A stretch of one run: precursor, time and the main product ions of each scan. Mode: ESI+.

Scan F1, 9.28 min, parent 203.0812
mz,intensity
203.081,100
185.007,17
170.993,8
184.917,4
182.956,3
166.994,3
136.934,2
185.116,2
120.955,2
170.962,2
88.954,1
186.165,1
125.060,1

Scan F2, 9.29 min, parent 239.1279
mz,intensity
239.127,100
206.954,100
174.958,82
160.978,77
188.931,75
84.959,61
220.905,60
83.083,57
134.092,57
109.100,56
160.937,54
175.116,49
57.035,43
202.912,40

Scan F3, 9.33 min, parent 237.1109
mz,intensity
84.961,100
190.939,40
192.938,33
218.936,23
130.884,21
200.956,19
160.972,18
174.972,14
216.936,14
186.989,14
204.885,13
94.982,13
145.063,12
120.083,12

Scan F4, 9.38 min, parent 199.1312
mz,intensity
199.132,100
120.950,24
138.963,21
150.958,19
122.969,13
134.989,12
180.995,12
152.950,12
84.963,12
135.020,9
74.928,9
117.067,7
166.995,6
142.906,5

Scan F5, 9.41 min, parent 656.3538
mz,intensity
656.352,100
634.969,6
473.282,4
633.614,3
559.020,2
605.740,2
624.352,2
653.769,2
642.083,2
423.299,1
277.177,1
650.025,1
257.891,1
654.397,1

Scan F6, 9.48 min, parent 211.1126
mz,intensity
211.112,100
192.936,20
107.087,17
122.925,17
174.954,15
174.876,14
178.904,11
166.942,10
132.994,10
147.006,9
125.018,8
61.027,3
139.083,1

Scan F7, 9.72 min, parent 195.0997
mz,intensity
84.960,100
147.024,37
162.931,23
132.994,21
118.943,17
119.009,16
149.008,15
148.956,13
97.064,11
80.945,11
117.001,10
70.978,10
121.064,10
144.937,8

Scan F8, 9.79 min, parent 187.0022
mz,intensity
187.003,100
171.003,47
178.026,34
168.959,28
143.881,22
136.934,21
168.992,11
155.003,3
124.963,3
143.909,2
171.071,2

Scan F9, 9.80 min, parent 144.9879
mz,intensity
84.960,100
98.984,13
68.982,11
78.987,7
127.054,6
74.930,4
76.006,2

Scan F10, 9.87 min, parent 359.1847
mz,intensity
359.185,100
351.200,8
314.791,1
342.985,1
277.090,1
273.715,1

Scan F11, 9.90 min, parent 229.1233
mz,intensity
229.122,100
150.965,48
67.055,31
74.933,21
167.087,19
84.961,17
183.051,12
113.973,10
137.092,8
177.049,5
136.929,4
67.086,3
167.131,1

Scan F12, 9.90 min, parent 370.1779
mz,intensity
370.174,100
233.068,49
277.094,49
189.039,48
67.055,39
151.038,35
72.079,24
306.919,22
60.055,21
306.827,21
304.130,20
296.824,19
86.958,17
135.062,17

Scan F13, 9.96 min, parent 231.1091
mz,intensity
185.102,100
141.077,91
231.108,69
102.982,60
84.960,54
97.048,49
68.983,42
111.063,39
198.941,38
83.083,37
81.035,34
183.068,33
180.960,25
166.996,21

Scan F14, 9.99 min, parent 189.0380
mz,intensity
84.961,100
112.972,73
74.931,57
56.964,42
126.975,37
171.785,26
134.939,19
129.068,16
89.033,15
178.946,14
115.069,11
140.915,11
127.000,5

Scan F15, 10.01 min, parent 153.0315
mz,intensity
120.978,100
153.035,79
138.934,41
107.084,38
125.060,34
133.026,21
102.943,16
122.971,14
116.988,14
121.005,12
123.021,8
84.994,6
125.083,5
143.914,5

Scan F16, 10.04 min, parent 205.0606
mz,intensity
205.062,100
187.003,21
172.987,13
172.940,8
158.971,7
189.080,7
173.966,5
160.114,4
186.970,4
55.952,3
124.965,3
122.945,2
173.022,2
90.976,2

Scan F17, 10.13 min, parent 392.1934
mz,intensity
233.071,100
303.112,63
189.039,54
361.002,40
326.150,39
348.156,35
199.176,28
360.177,28
74.930,25
215.056,25
327.853,24
282.303,21
175.053,17
324.859,16

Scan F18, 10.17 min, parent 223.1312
mz,intensity
133.100,100
128.964,72
119.030,70
191.111,70
69.073,51
192.918,37
204.979,26
176.985,22
147.040,20
204.880,19
190.901,17
191.780,10
129.024,3

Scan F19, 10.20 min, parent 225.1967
mz,intensity
225.196,100
84.960,54
192.942,49
93.070,43
81.949,35
126.090,35
155.115,26
116.970,25
148.948,23
181.939,21
155.810,13
174.963,11
204.899,10
116.984,5

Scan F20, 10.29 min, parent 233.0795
mz,intensity
129.005,100
233.083,95
58.960,60
114.898,55
168.933,45
84.959,39
183.940,20
143.097,19
85.010,10
129.032,10

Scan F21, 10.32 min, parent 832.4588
mz,intensity
832.458,100
829.812,7
694.854,7
827.535,6
803.569,6
818.543,6
826.562,6
830.684,6
828.712,6
763.192,2
753.490,2
830.561,2
829.916,2
828.020,1

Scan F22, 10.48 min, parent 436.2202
mz,intensity
189.043,100
436.225,77
277.100,63
370.177,52
233.070,46
404.704,32
390.284,30
231.055,29
414.204,28
90.065,26
259.088,24
215.058,21
121.097,18
348.158,17

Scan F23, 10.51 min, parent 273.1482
mz,intensity
165.058,100
236.854,68
209.781,49
166.879,46
139.004,43
255.141,33
106.955,26
236.885,15

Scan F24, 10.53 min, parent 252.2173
mz,intensity
88.951,100
144.929,68
202.955,63
234.075,55
214.942,50
172.155,43
190.939,28
234.951,19
161.925,12
208.948,11
144.955,10
199.955,9
88.984,7
206.979,4

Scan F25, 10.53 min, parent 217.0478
mz,intensity
166.994,100
74.930,38
198.981,32
152.975,24
217.048,22
170.118,9
74.970,4
167.050,3

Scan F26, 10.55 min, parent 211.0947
mz,intensity
192.934,100
137.093,77
178.958,69
65.020,63
164.941,43
163.062,22
178.983,19
179.011,3

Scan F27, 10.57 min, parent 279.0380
mz,intensity
84.958,100
193.068,91
89.060,85
211.082,69
70.981,59
91.051,59
232.133,51
249.041,47
233.008,41
246.961,38
198.997,34
279.039,33
260.969,32
186.961,28

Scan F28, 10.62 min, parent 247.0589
mz,intensity
140.916,100
182.963,62
136.930,55
176.025,49
200.867,46
155.005,46
214.919,41
241.146,38
170.930,21
211.003,20
119.087,19
197.017,18
159.080,18
124.994,12

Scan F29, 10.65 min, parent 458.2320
mz,intensity
458.237,100
436.217,30
338.361,27
133.086,24
233.071,22
414.197,21
436.715,20
89.060,19
370.667,16
392.184,15
383.185,14
437.230,14
347.135,9
428.728,9

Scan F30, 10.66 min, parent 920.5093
mz,intensity
920.508,100
830.977,6
915.269,5
712.689,5
915.836,5
910.389,5
918.354,5
917.361,5
828.944,4
907.917,3
901.378,3
894.695,2
193.120,2
712.771,1

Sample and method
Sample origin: Mus musculus
Mass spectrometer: 6545 Q-TOF LC/MS
Latitude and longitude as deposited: 40.00 N, 83.02 W
Health: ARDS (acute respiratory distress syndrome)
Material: bronchoalveolar lavage fluid
Extract: chloroform-methanol-water (1:3:1)
Treatment: LPS, no vesicle treatment
Data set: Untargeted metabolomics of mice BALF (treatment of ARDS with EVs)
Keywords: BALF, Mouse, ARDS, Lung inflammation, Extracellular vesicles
